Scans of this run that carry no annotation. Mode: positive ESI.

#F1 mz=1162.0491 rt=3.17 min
Mz: [123.939, 177.947, 222.229, 239.099, 241.067, 243.151, 245.067, 245.157, 281.136, 301.207, 745.783, 852.478, 878.929, 943.988, 980.256, 987.748, 1039.765, 1071.977]
ab: [0.320, 0.280, 0.408, 0.496, 1.000, 0.264, 0.344, 0.416, 0.320, 0.360, 0.280, 0.264, 0.280, 0.264, 0.280, 0.328, 0.320, 0.320]

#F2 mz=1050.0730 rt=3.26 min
Mz: [129.051, 198.117, 266.098, 417.029, 427.158, 492.917, 531.991, 539.116, 713.507, 740.743, 774.016, 842.219, 860.879, 877.815, 900.235, 917.401, 963.591, 968.056]
ab: [1.000, 0.337, 0.446, 0.327, 0.416, 0.456, 0.426, 0.386, 0.396, 0.327, 0.386, 0.406, 0.446, 0.386, 0.356, 0.406, 0.366, 0.525]

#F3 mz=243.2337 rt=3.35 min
Mz: [99.049, 118.948, 121.119, 163.143, 179.186, 180.010, 181.150, 183.078, 195.067, 201.143, 218.097, 223.168, 223.203, 231.934, 241.061, 241.095, 241.144, 243.236]
ab: [1.000, 0.643, 0.443, 0.543, 0.686, 0.371, 0.286, 0.514, 0.671, 0.529, 0.743, 0.486, 0.700, 0.971, 0.600, 0.529, 0.200, 0.457]

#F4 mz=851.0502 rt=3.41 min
Mz: [148.072, 245.934, 264.930, 291.212, 319.928, 391.939, 454.077, 492.192, 543.942, 550.918, 554.783, 584.022, 635.949, 676.995, 770.062, 808.010, 849.454, 851.062]
ab: [0.372, 0.319, 0.436, 0.340, 0.372, 0.340, 0.372, 0.340, 0.319, 0.362, 0.330, 0.479, 0.319, 0.553, 0.404, 1.000, 0.415, 0.394]

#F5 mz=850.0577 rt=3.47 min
Mz: [245.940, 297.204, 319.946, 420.842, 437.200, 535.241, 541.364, 552.021, 594.011, 624.801, 670.331, 675.976, 696.013, 696.706, 700.910, 784.210, 807.993, 827.663]
ab: [0.415, 0.340, 0.426, 0.351, 0.319, 0.500, 0.447, 0.394, 0.362, 0.362, 0.309, 0.372, 0.298, 0.277, 0.351, 0.330, 1.000, 0.351]

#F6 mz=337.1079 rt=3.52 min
Mz: [104.094, 146.092, 154.030, 271.102, 287.218, 293.179, 299.163, 309.124, 335.183, 335.221, 337.108]
ab: [0.631, 0.408, 0.566, 0.408, 0.526, 0.513, 0.605, 0.316, 0.487, 0.526, 1.000]

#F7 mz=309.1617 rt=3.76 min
Mz: [135.051, 151.141, 189.125, 196.002, 267.961, 280.225, 281.920, 301.163, 307.108, 307.152, 307.234]
ab: [0.875, 0.959, 0.875, 0.792, 0.604, 0.959, 0.875, 0.708, 0.813, 1.000, 0.792]

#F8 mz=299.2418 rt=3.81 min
Mz: [166.049, 214.938, 239.223, 247.093, 251.001, 257.247, 258.254, 259.151, 275.257, 281.820, 284.268, 297.132, 297.234]
ab: [0.519, 0.667, 0.420, 0.580, 0.420, 1.000, 0.296, 0.296, 0.420, 0.481, 0.062, 0.383, 0.975]

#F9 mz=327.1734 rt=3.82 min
Mz: [175.028, 196.152, 217.041, 217.120, 241.212, 283.038, 285.275, 286.271, 289.131, 305.308, 325.129, 325.154, 325.237, 325.276, 327.175]
ab: [0.192, 0.272, 0.288, 0.288, 0.480, 0.352, 0.272, 0.336, 0.264, 0.464, 0.360, 0.304, 0.552, 0.472, 1.000]

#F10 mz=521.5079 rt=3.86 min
Mz: [252.867, 269.959, 425.259, 446.836, 470.228, 480.477, 480.997, 481.460, 498.507, 498.993, 507.499]
ab: [0.400, 0.411, 0.389, 0.442, 0.663, 0.379, 0.389, 0.389, 0.642, 0.400, 1.000]

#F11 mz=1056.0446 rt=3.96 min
Mz: [300.189, 555.749, 590.780, 657.301, 729.185, 755.621, 760.932, 823.340, 834.905, 878.063, 879.060, 924.231, 943.811, 944.001, 944.995, 1002.415, 1009.997, 1025.184]
ab: [0.305, 0.291, 0.220, 0.206, 0.376, 0.206, 0.220, 0.255, 0.433, 0.376, 0.227, 0.277, 0.312, 1.000, 0.447, 0.213, 0.305, 0.397]

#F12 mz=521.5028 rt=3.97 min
Mz: [230.950, 243.123, 413.254, 470.530, 480.485, 497.132, 498.456, 498.490, 498.993, 507.145]
ab: [0.044, 0.228, 0.368, 0.037, 1.000, 0.272, 0.125, 0.353, 0.243, 0.184]

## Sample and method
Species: Homo sapiens
Mass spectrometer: maXis
Preparation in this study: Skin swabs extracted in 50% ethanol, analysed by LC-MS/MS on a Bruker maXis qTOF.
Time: day 9
Material: facial skin swab
Dataset: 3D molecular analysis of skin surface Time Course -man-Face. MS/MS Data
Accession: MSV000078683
